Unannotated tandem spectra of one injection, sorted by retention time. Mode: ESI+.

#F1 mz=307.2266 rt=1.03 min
• 101.001:128
• 165.164:57
• 178.991:49
• 208.862:54
• 228.928:53
• 230.959:85
• 238.903:56
• 245.895:70
• 259.854:56
• 262.917:54
• 263.901:79
• 267.885:53
• 271.946:57
• 281.917:91
• 283.914:51
• 284.924:62
• 297.188:53
• 307.224:999

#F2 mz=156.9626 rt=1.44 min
• 97.962:77
• 97.993:263
• 98.010:91
• 106.963:126
• 106.998:871
• 107.997:76
• 116.005:999
• 117.003:80
• 125.010:236
• 133.029:108
• 133.977:145
• 134.980:118
• 137.002:389
• 138.995:86
• 140.998:76
• 146.006:351
• 147.005:143
• 152.949:74

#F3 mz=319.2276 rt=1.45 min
• 134.975:65
• 151.035:77
• 162.973:999
• 163.975:151
• 164.968:149
• 166.045:99
• 180.984:536
• 198.994:90
• 212.929:67
• 222.971:99
• 240.987:371
• 241.990:95
• 242.984:77
• 265.829:67
• 265.940:74
• 266.918:107
• 302.876:75
• 317.204:132

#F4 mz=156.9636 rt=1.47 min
• 88.953:60
• 90.984:60
• 97.993:346
• 98.994:72
• 106.999:527
• 107.997:105
• 115.971:70
• 116.003:999
• 116.974:93
• 117.005:161
• 119.999:63
• 124.972:136
• 126.014:70
• 133.978:84
• 137.000:168
• 138.000:59
• 146.006:655
• 147.004:110

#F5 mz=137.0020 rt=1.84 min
• 97.995:285
• 98.956:87
• 106.998:279
• 109.064:74
• 115.952:67
• 116.004:999
• 117.000:117
• 118.014:100
• 124.973:102
• 125.010:263
• 133.976:81
• 134.918:80
• 134.978:59

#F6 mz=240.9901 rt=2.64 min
• 129.053:100
• 139.078:131
• 160.047:124
• 161.951:100
• 162.973:999
• 176.976:100
• 180.983:500
• 185.059:113
• 186.130:100
• 198.995:157
• 207.176:131
• 207.982:104
• 209.115:94
• 210.244:98
• 216.984:96
• 217.963:168
• 220.949:98
• 239.164:100

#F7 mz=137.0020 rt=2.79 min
• 97.957:83
• 97.994:119
• 100.014:80
• 106.999:385
• 107.986:62
• 108.987:91
• 110.010:74
• 115.971:62
• 116.004:999
• 116.085:60
• 116.970:76
• 117.999:60
• 120.021:69
• 120.040:91
• 121.076:63
• 124.020:82
• 125.009:166
• 134.939:130

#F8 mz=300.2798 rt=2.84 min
• 140.143:102
• 140.976:41
• 141.147:59
• 171.131:39
• 176.145:43
• 182.981:43
• 183.150:38
• 197.973:39
• 217.102:49
• 218.009:43
• 218.088:52
• 220.949:44
• 236.166:66
• 236.953:41
• 238.950:43
• 253.188:57
• 263.731:75
• 300.277:999

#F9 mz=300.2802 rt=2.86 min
• 130.054:18
• 140.140:35
• 162.970:15
• 170.083:15
• 171.125:16
• 183.099:15
• 235.168:17
• 240.986:21
• 242.998:16
• 244.226:18
• 250.975:16
• 257.292:19
• 260.087:17
• 263.732:50
• 264.228:16
• 284.245:14
• 292.264:24
• 300.277:999

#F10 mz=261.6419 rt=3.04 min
• 135.056:45
• 138.990:65
• 163.032:44
• 183.135:999
• 184.072:46
• 188.990:41
• 198.963:44
• 199.092:50
• 224.030:49
• 236.956:66
• 241.090:86
• 244.127:51
• 247.090:45
• 253.132:104
• 259.095:44
• 259.128:49
• 259.981:44
• 260.127:56

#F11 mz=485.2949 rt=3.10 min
• 98.020:603
• 217.120:458
• 269.149:458
• 404.089:510
• 411.694:479
• 413.272:999
• 428.772:468
• 430.295:718
• 432.804:395
• 437.700:510
• 443.868:395
• 448.305:385
• 449.315:541
• 452.294:427
• 453.281:531
• 470.282:801
• 471.292:448
• 483.451:395

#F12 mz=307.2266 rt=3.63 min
• 104.924:39
• 128.166:38
• 154.984:41
• 169.951:41
• 173.949:43
• 175.878:45
• 197.984:47
• 203.180:35
• 212.992:45
• 219.142:34
• 220.931:54
• 234.986:39
• 235.873:52
• 245.971:47
• 248.958:45
• 265.070:34
• 305.172:101
• 307.222:999

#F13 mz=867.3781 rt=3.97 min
• 437.194:122
• 438.259:90
• 453.168:999
• 454.168:248
• 455.172:171
• 456.167:79
• 498.747:80
• 541.780:79
• 559.730:65
• 593.750:80
• 614.778:79
• 706.647:72
• 719.195:69
• 731.696:77
• 771.648:94
• 793.681:74
• 793.759:82
• 836.016:67

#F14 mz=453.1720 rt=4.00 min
• 226.960:30
• 257.913:37
• 301.890:38
• 310.906:30
• 314.888:29
• 353.993:33
• 364.245:29
• 371.889:43
• 373.399:30
• 376.890:22
• 380.874:39
• 393.971:33
• 398.885:49
• 412.114:28
• 449.113:31
• 453.168:999

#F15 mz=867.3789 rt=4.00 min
• 438.186:52
• 449.657:66
• 453.166:999
• 454.172:405
• 455.166:138
• 588.224:55
• 628.334:50
• 706.933:47
• 747.763:46
• 748.133:52
• 752.849:56
• 753.161:68
• 781.704:54
• 785.677:46
• 803.766:49
• 834.670:47
• 835.055:46
• 849.897:47

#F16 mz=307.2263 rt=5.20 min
• 137.095:47
• 174.148:48
• 179.140:42
• 187.112:45
• 192.078:52
• 200.877:44
• 220.934:74
• 221.061:58
• 228.112:54
• 239.931:46
• 259.196:64
• 270.074:47
• 271.148:42
• 276.937:59
• 282.021:42
• 288.919:40
• 305.200:105
• 307.224:999

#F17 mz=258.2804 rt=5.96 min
• 95.085:100
• 127.884:90
• 142.962:94
• 149.136:82
• 156.094:111
• 174.025:98
• 178.981:88
• 187.110:90
• 196.916:100
• 198.941:107
• 200.111:86
• 217.070:103
• 234.945:94
• 253.961:113
• 254.956:86
• 256.261:240
• 256.298:220
• 258.279:999

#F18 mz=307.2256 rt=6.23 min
• 125.095:55
• 133.064:57
• 138.970:54
• 157.105:108
• 197.017:50
• 214.920:76
• 219.024:65
• 224.904:73
• 226.061:50
• 230.962:73
• 236.130:57
• 240.067:67
• 257.932:81
• 263.902:63
• 265.897:55
• 295.017:54
• 305.171:115
• 307.223:999

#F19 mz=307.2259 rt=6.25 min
• 130.038:61
• 133.058:63
• 134.066:56
• 135.075:59
• 157.100:86
• 188.022:54
• 189.032:55
• 195.171:59
• 196.090:54
• 202.984:51
• 234.908:65
• 241.098:51
• 247.162:55
• 275.895:57
• 284.883:56
• 305.175:101
• 305.239:54
• 307.224:999

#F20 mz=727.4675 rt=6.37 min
• 287.144:31
• 388.250:35
• 392.828:37
• 469.805:40
• 534.294:37
• 598.739:38
• 599.231:31
• 621.753:36
• 640.458:33
• 643.762:34
• 648.751:33
• 656.398:33
• 657.719:31
• 679.286:32
• 705.809:32
• 716.808:31
• 724.416:32
• 727.459:999

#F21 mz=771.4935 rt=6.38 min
• 111.041:822
• 133.085:564
• 218.914:725
• 226.947:612
• 244.123:709
• 282.101:790
• 302.148:612
• 305.987:661
• 421.201:741
• 591.892:644
• 629.155:999
• 634.769:644
• 634.879:741
• 661.195:709
• 688.676:612
• 697.758:725
• 702.771:532
• 714.790:564

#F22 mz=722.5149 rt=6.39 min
• 193.122:999
• 247.202:906
• 301.140:721
• 451.827:906
• 470.267:647
• 500.801:703
• 540.236:851
• 577.880:703
• 583.871:759
• 585.743:703
• 597.746:796
• 601.747:666
• 606.851:796
• 626.766:666
• 636.756:870
• 639.255:962
• 656.739:647
• 671.774:777

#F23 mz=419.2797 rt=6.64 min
• 111.042:14
• 171.071:18
• 232.917:16
• 280.916:14
• 283.199:13
• 293.130:14
• 307.194:15
• 315.888:14
• 320.183:16
• 331.062:18
• 336.881:16
• 339.851:15
• 341.257:14
• 350.892:23
• 354.873:16
• 380.894:15
• 403.217:15
• 419.277:999

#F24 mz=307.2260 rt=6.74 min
• 122.015:73
• 171.112:59
• 175.087:72
• 220.931:55
• 237.021:74
• 252.112:59
• 269.917:74
• 272.918:59
• 291.067:51
• 298.919:51
• 305.166:81
• 305.207:58
• 305.259:59
• 307.223:999

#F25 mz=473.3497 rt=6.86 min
• 121.963:655
• 135.091:686
• 266.914:671
• 270.316:874
• 274.145:640
• 278.184:749
• 293.981:749
• 297.177:686
• 305.914:671
• 332.247:655
• 333.056:718
• 336.925:624
• 382.052:733
• 425.884:749
• 453.365:655
• 462.244:781
• 471.335:999
• 471.806:640

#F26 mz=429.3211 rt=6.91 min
• 226.951:282
• 227.947:72
• 242.925:69
• 291.203:86
• 319.183:80
• 344.937:65
• 346.895:82
• 347.136:65
• 349.859:88
• 350.901:78
• 366.794:80
• 374.854:74
• 374.896:63
• 382.912:66
• 385.725:66
• 386.116:75
• 386.226:63
• 429.316:999

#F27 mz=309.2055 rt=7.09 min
• 103.978:88
• 209.103:73
• 220.872:65
• 231.101:61
• 250.940:71
• 277.162:70
• 286.924:56
• 293.173:68
• 307.148:71
• 307.223:999
• 307.257:80
• 309.204:656

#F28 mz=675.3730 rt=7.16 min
• 157.055:46
• 226.949:47
• 228.957:73
• 349.175:999
• 350.181:164
• 351.183:105
• 351.991:43
• 354.869:54
• 367.185:98
• 371.232:45
• 534.773:46
• 538.790:48
• 586.794:40
• 591.921:45
• 607.194:46
• 621.282:46
• 660.734:67
• 673.416:47

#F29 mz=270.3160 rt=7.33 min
• 112.969:55
• 159.061:59
• 176.978:100
• 200.003:66
• 207.999:69
• 209.111:60
• 210.100:91
• 226.012:54
• 227.052:72
• 233.184:71
• 238.964:71
• 239.937:60
• 242.016:74
• 251.199:59
• 254.281:55
• 270.314:999

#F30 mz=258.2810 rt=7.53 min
• 109.066:999
• 122.055:771
• 122.103:824
• 141.956:718
• 158.959:841
• 184.981:788
• 185.916:964
• 189.160:736
• 208.175:736
• 217.924:893
• 224.123:736
• 233.051:701
• 236.937:736
• 238.933:893
• 240.283:981
• 241.120:824
• 254.923:771
• 256.301:736

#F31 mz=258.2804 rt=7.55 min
• 102.948:46
• 110.106:59
• 119.089:63
• 123.077:58
• 158.961:50
• 165.169:55
• 166.165:47
• 167.141:50
• 173.996:63
• 185.078:59
• 188.984:63
• 190.937:54
• 200.127:52
• 213.108:52
• 238.896:47
• 252.953:64
• 256.252:63
• 258.278:999

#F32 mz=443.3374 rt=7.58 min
• 140.960:76
• 158.966:85
• 166.083:94
• 204.088:92
• 220.933:78
• 241.077:81
• 260.929:78
• 276.020:81
• 298.984:102
• 304.889:78
• 325.210:87
• 381.880:109
• 391.087:92
• 403.128:78
• 438.870:81
• 441.296:104
• 441.327:89
• 443.333:999

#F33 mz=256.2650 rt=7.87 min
• 109.104:21
• 117.069:23
• 135.123:25
• 145.123:28
• 161.132:21
• 172.171:25
• 175.152:27
• 185.125:25
• 189.157:21
• 190.163:33
• 193.800:21
• 200.003:21
• 202.984:28
• 203.151:23
• 206.044:19
• 214.917:26
• 234.942:22
• 256.262:999

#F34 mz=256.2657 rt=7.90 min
• 95.084:46
• 122.057:62
• 133.097:53
• 141.087:47
• 153.089:43
• 163.144:40
• 168.932:53
• 175.140:41
• 178.999:48
• 189.168:48
• 197.103:42
• 207.191:49
• 208.048:43
• 228.939:49
• 237.879:40
• 254.106:46
• 254.154:46
• 256.263:999

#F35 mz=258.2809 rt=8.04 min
• 95.084:318
• 116.113:304
• 122.105:291
• 123.117:357
• 149.070:351
• 161.129:351
• 178.134:324
• 178.983:622
• 181.084:331
• 189.158:331
• 214.934:344
• 219.097:298
• 236.938:318
• 241.191:516
• 241.265:311
• 255.950:271
• 256.261:999
• 256.294:556

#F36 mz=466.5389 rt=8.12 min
• 243.291:71
• 270.313:65
• 353.273:50
• 354.888:66
• 368.874:54
• 380.210:95
• 387.271:69
• 390.855:65
• 391.871:56
• 395.833:56
• 420.050:66
• 431.786:57
• 463.816:54
• 464.180:54
• 466.533:999

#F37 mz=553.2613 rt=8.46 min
• 226.951:80
• 247.143:56
• 288.926:92
• 342.056:53
• 347.192:51
• 352.900:51
• 367.381:53
• 385.245:64
• 424.891:69
• 429.824:64
• 430.908:61
• 480.811:53
• 505.311:66
• 520.184:54
• 534.816:60
• 540.886:56
• 551.347:62
• 553.254:999

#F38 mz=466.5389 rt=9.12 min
• 135.065:16
• 184.891:13
• 220.931:13
• 226.803:14
• 230.813:14
• 242.284:15
• 243.281:16
• 264.931:13
• 299.701:15
• 351.189:13
• 352.854:18
• 355.075:17
• 365.232:13
• 375.864:18
• 376.246:13
• 405.397:14
• 435.076:14
• 466.533:999

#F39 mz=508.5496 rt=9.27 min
• 217.956:628
• 227.950:805
• 252.270:789
• 256.259:644
• 272.284:983
• 284.297:725
• 288.924:693
• 310.868:677
• 319.183:773
• 438.204:725
• 440.156:660
• 441.167:725
• 455.266:660
• 456.830:773
• 465.962:725
• 467.816:789
• 488.651:983
• 505.826:999

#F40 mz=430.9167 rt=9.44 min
• 149.004:107
• 158.963:153
• 184.900:101
• 226.950:999
• 227.957:66
• 311.303:80
• 318.866:66
• 320.855:61
• 382.839:66
• 387.153:66
• 388.898:85
• 389.200:80
• 392.225:65
• 422.768:68
• 427.911:66
• 428.376:66
• 429.204:63
• 429.339:88

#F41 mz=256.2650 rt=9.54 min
• 103.055:35
• 109.095:42
• 129.995:34
• 139.071:32
• 159.094:46
• 161.127:34
• 169.041:38
• 178.988:42
• 182.954:50
• 183.910:34
• 184.094:34
• 187.052:33
• 191.067:34
• 195.174:40
• 231.053:33
• 235.888:55
• 237.217:45
• 256.262:999

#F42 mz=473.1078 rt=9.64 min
• 116.051:271
• 128.142:56
• 163.172:73
• 172.114:460
• 208.068:45
• 218.009:55
• 235.137:47
• 268.021:64
• 286.032:118
• 288.044:64
• 375.185:53
• 387.146:56
• 396.182:47
• 397.157:70
• 431.166:62
• 471.102:999
• 471.192:60
• 471.327:99

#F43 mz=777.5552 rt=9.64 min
• 158.964:62
• 198.116:52
• 212.978:49
• 216.917:49
• 226.952:104
• 322.903:67
• 335.309:52
• 466.532:124
• 497.311:318
• 499.298:52
• 510.843:63
• 521.310:87
• 522.315:53
• 522.610:58
• 523.318:66
• 679.428:57
• 774.818:51
• 777.549:999

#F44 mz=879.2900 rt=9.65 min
• 130.077:56
• 143.090:57
• 158.971:56
• 172.113:233
• 185.219:60
• 210.069:87
• 286.038:83
• 288.922:64
• 320.865:55
• 336.930:55
• 469.945:53
• 471.106:999
• 472.109:335
• 473.100:489
• 473.182:58
• 474.102:184
• 475.096:78
• 476.116:61

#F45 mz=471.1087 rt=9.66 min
• 116.050:44
• 117.057:19
• 137.961:18
• 158.969:18
• 172.113:206
• 173.115:20
• 217.953:18
• 270.018:19
• 286.031:28
• 336.928:40
• 336.983:21
• 395.160:24
• 403.000:32
• 428.343:18
• 467.541:26
• 468.543:161
• 469.372:18
• 471.106:999

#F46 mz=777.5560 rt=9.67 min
• 135.051:60
• 185.040:58
• 222.139:58
• 226.951:77
• 303.161:63
• 313.272:80
• 337.263:53
• 457.306:58
• 492.891:60
• 497.310:194
• 498.313:147
• 499.328:65
• 521.308:123
• 522.320:56
• 679.463:53
• 734.766:69
• 773.682:55
• 777.548:999

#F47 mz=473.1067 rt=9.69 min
• 116.054:73
• 172.115:357
• 173.116:83
• 226.950:60
• 242.934:38
• 251.272:32
• 260.884:32
• 269.031:42
• 286.030:75
• 370.872:35
• 407.015:34
• 442.728:39
• 455.847:36
• 468.561:38
• 470.359:34
• 471.105:999
• 471.326:69
• 473.102:946

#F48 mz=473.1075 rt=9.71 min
• 116.053:77
• 116.070:56
• 117.061:71
• 128.148:52
• 129.143:52
• 172.115:222
• 226.956:88
• 235.122:88
• 246.184:56
• 268.014:56
• 286.034:82
• 397.161:76
• 416.470:66
• 417.331:53
• 471.107:999
• 471.265:59
• 471.327:172
• 473.103:667

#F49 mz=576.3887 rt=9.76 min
• 156.108:58
• 238.906:59
• 277.176:63
• 351.193:59
• 374.885:59
• 421.239:63
• 439.129:59
• 439.240:69
• 452.412:63
• 492.874:65
• 505.902:59
• 507.259:61
• 507.819:71
• 565.390:61
• 565.891:66
• 573.913:98
• 574.403:117
• 576.382:999

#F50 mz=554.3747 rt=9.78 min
• 225.114:95
• 226.951:151
• 346.884:109
• 417.235:90
• 420.874:135
• 430.911:97
• 452.502:88
• 479.830:93
• 496.244:86
• 518.338:99
• 543.366:114
• 551.502:93
• 551.595:101
• 551.660:90
• 551.906:99
• 552.375:86
• 552.409:158
• 554.369:999

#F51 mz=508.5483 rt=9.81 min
• 140.896:72
• 158.961:88
• 227.954:67
• 240.898:70
• 256.062:88
• 256.263:72
• 284.291:70
• 284.323:81
• 306.901:182
• 354.376:81
• 371.172:94
• 374.893:69
• 434.899:64
• 441.009:72
• 442.306:75
• 502.671:81
• 504.798:73
• 508.545:999

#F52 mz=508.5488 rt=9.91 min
• 157.894:59
• 256.261:121
• 278.134:72
• 284.302:72
• 285.291:70
• 297.311:77
• 306.900:64
• 354.386:77
• 371.148:62
• 395.730:67
• 397.267:77
• 416.769:74
• 434.793:59
• 453.806:60
• 475.804:97
• 492.520:60
• 492.551:59
• 508.544:999

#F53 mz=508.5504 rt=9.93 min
• 144.072:94
• 256.262:127
• 257.264:62
• 272.819:60
• 281.286:60
• 284.300:73
• 285.299:71
• 308.891:68
• 312.315:67
• 371.804:67
• 373.221:71
• 397.232:67
• 425.219:68
• 463.062:73
• 504.488:67
• 505.342:63
• 506.313:67
• 508.544:999

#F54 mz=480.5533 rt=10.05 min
• 162.095:32
• 184.888:32
• 190.077:40
• 228.114:34
• 228.268:33
• 239.151:35
• 256.255:41
• 257.266:32
• 365.889:46
• 413.868:40
• 414.256:37
• 439.126:66
• 441.124:49
• 441.299:45
• 444.804:38
• 445.297:41
• 478.539:64
• 480.547:999

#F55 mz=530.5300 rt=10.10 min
• 158.966:62
• 161.099:67
• 226.949:302
• 232.137:62
• 259.910:76
• 326.848:67
• 362.928:80
• 379.903:74
• 396.224:66
• 404.929:62
• 414.755:62
• 430.916:83
• 444.320:80
• 500.365:62
• 510.414:70
• 527.410:90
• 528.554:83
• 530.525:999

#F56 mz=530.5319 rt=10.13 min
• 139.184:47
• 188.872:50
• 210.113:46
• 226.951:172
• 227.968:48
• 346.776:50
• 349.152:49
• 362.925:48
• 369.184:46
• 387.001:55
• 389.067:52
• 392.766:82
• 451.785:54
• 461.804:50
• 522.598:129
• 523.601:129
• 528.544:61
• 530.527:999

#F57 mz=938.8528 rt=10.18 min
• 107.966:42
• 158.961:115
• 226.950:48
• 294.941:49
• 311.293:35
• 362.923:46
• 385.699:44
• 463.320:38
• 466.534:999
• 467.537:334
• 468.545:97
• 474.427:51
• 521.629:47
• 553.453:40
• 566.869:38
• 733.782:36
• 828.266:48
• 938.848:87

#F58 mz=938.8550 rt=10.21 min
• 158.965:83
• 226.952:158
• 351.870:68
• 362.936:61
• 430.909:120
• 456.827:75
• 463.539:60
• 466.533:999
• 467.541:440
• 522.594:63
• 566.888:63
• 605.286:76
• 622.730:75
• 702.837:86
• 802.836:61
• 807.524:70
• 845.297:65
• 938.862:124

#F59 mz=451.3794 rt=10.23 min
• 125.131:30
• 158.957:25
• 174.909:32
• 191.021:25
• 226.951:32
• 240.265:26
• 261.023:48
• 261.222:26
• 320.869:26
• 352.800:30
• 371.164:29
• 378.881:31
• 386.986:32
• 408.953:26
• 413.262:79
• 415.272:28
• 449.282:42
• 451.375:999

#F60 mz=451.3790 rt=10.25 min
• 150.930:36
• 236.901:35
• 341.776:34
• 382.842:38
• 385.245:46
• 406.385:41
• 410.475:34
• 413.268:47
• 449.193:32
• 449.290:23
• 449.360:60
• 451.376:999

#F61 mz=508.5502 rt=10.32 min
• 166.083:34
• 234.115:31
• 256.264:68
• 284.285:86
• 285.299:36
• 286.319:37
• 288.935:35
• 312.320:57
• 339.142:30
• 462.152:35
• 474.286:33
• 485.307:31
• 492.555:32
• 505.280:31
• 505.349:36
• 505.807:40
• 506.567:40
• 508.545:999

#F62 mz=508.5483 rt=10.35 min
• 226.947:43
• 249.810:27
• 284.234:32
• 284.288:29
• 287.792:33
• 288.931:33
• 306.893:79
• 320.856:29
• 342.950:28
• 440.309:33
• 445.008:39
• 453.780:33
• 485.855:33
• 492.555:30
• 505.343:53
• 506.363:29
• 506.562:41
• 508.542:999

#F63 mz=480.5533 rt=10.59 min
• 158.969:21
• 186.222:15
• 188.109:22
• 226.954:37
• 228.269:16
• 253.760:19
• 257.273:20
• 314.852:15
• 316.337:16
• 359.242:18
• 363.932:15
• 365.802:18
• 381.289:15
• 434.896:17
• 441.300:18
• 478.404:17
• 478.536:24
• 480.548:999

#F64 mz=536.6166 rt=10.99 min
• 158.961:58
• 208.221:55
• 226.952:73
• 318.782:55
• 319.817:54
• 441.308:69
• 453.789:63
• 471.799:110
• 472.915:75
• 489.814:62
• 490.808:55
• 492.279:63
• 517.877:59
• 534.338:53
• 534.591:62
• 534.822:89
• 534.859:53
• 536.613:999

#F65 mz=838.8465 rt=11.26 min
• 158.963:298
• 226.951:999
• 289.174:169
• 301.207:88
• 362.929:203
• 430.914:442
• 466.524:89
• 498.905:116
• 566.889:643
• 567.893:81
• 568.906:91
• 583.248:104
• 634.875:271
• 635.890:117
• 702.867:776
• 769.982:96
• 770.857:165
• 836.553:94

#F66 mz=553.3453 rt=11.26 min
• 217.118:57
• 254.282:80
• 276.025:67
• 284.922:59
• 309.124:57
• 351.002:56
• 430.915:95
• 441.221:197
• 442.226:89
• 455.303:73
• 488.776:94
• 497.281:999
• 498.284:370
• 499.287:127
• 501.331:75
• 508.548:78
• 532.525:57
• 550.502:55

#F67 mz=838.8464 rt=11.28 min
• 158.964:110
• 226.951:999
• 294.946:67
• 315.228:85
• 362.925:198
• 379.917:68
• 430.917:82
• 439.177:65
• 495.292:70
• 497.278:67
• 525.296:75
• 566.890:430
• 583.255:138
• 585.535:71
• 634.880:196
• 702.872:189
• 702.945:68
• 770.825:112

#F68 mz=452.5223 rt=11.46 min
• 180.988:585
• 189.987:671
• 226.953:414
• 242.280:414
• 259.028:571
• 261.015:500
• 263.119:514
• 282.271:657
• 372.809:713
• 385.175:999
• 413.257:442
• 449.110:614

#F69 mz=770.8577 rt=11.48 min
• 90.978:119
• 110.079:87
• 113.108:91
• 145.094:99
• 158.963:247
• 226.949:999
• 244.961:111
• 277.195:111
• 353.270:138
• 362.919:115
• 430.918:235
• 498.902:571
• 566.887:255
• 567.905:175
• 634.869:119
• 634.930:109
• 703.869:152
• 725.623:91

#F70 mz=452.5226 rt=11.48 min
• 178.988:70
• 184.886:92
• 214.258:68
• 228.271:65
• 250.887:83
• 256.256:72
• 257.308:105
• 280.303:77
• 294.941:70
• 367.972:72
• 370.830:90
• 371.163:87
• 413.256:50
• 414.975:68
• 449.221:65
• 449.357:57
• 450.455:72
• 452.519:999

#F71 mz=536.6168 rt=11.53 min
• 163.946:545
• 184.892:545
• 226.954:923
• 243.897:545
• 268.934:560
• 277.179:635
• 281.026:651
• 284.288:560
• 284.326:621
• 336.918:606
• 378.915:681
• 441.293:635
• 465.782:818
• 494.529:999
• 504.824:621
• 533.330:787
• 533.821:696
• 534.789:681

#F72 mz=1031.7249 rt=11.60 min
• 177.129:99
• 226.949:238
• 286.976:125
• 353.206:107
• 362.917:125
• 369.250:107
• 494.565:147
• 505.346:103
• 562.412:103
• 667.671:103
• 755.505:258
• 756.505:117
• 775.480:111
• 893.256:101
• 1027.748:337
• 1028.743:327
• 1029.745:282
• 1031.715:999

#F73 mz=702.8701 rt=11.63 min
• 158.963:259
• 159.967:192
• 211.074:84
• 226.950:999
• 227.950:154
• 275.184:89
• 362.926:182
• 421.312:93
• 430.912:724
• 432.925:142
• 450.281:108
• 494.577:117
• 498.897:130
• 500.949:84
• 566.891:145
• 638.487:126
• 699.578:126
• 699.990:84

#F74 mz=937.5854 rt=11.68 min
• 226.952:999
• 362.926:112
• 422.982:112
• 436.262:107
• 494.562:192
• 503.265:103
• 537.228:308
• 538.235:274
• 539.237:107
• 549.504:107
• 613.238:176
• 634.874:120
• 635.891:105
• 659.282:163
• 772.899:105
• 865.502:120
• 866.545:147
• 937.576:308

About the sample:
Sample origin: Cyanobacteria
MS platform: maXis
Preparation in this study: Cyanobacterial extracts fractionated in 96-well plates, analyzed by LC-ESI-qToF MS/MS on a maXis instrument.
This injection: method: LC-ESI-qToF MS/MS, maXis
Data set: Cyanobacteria
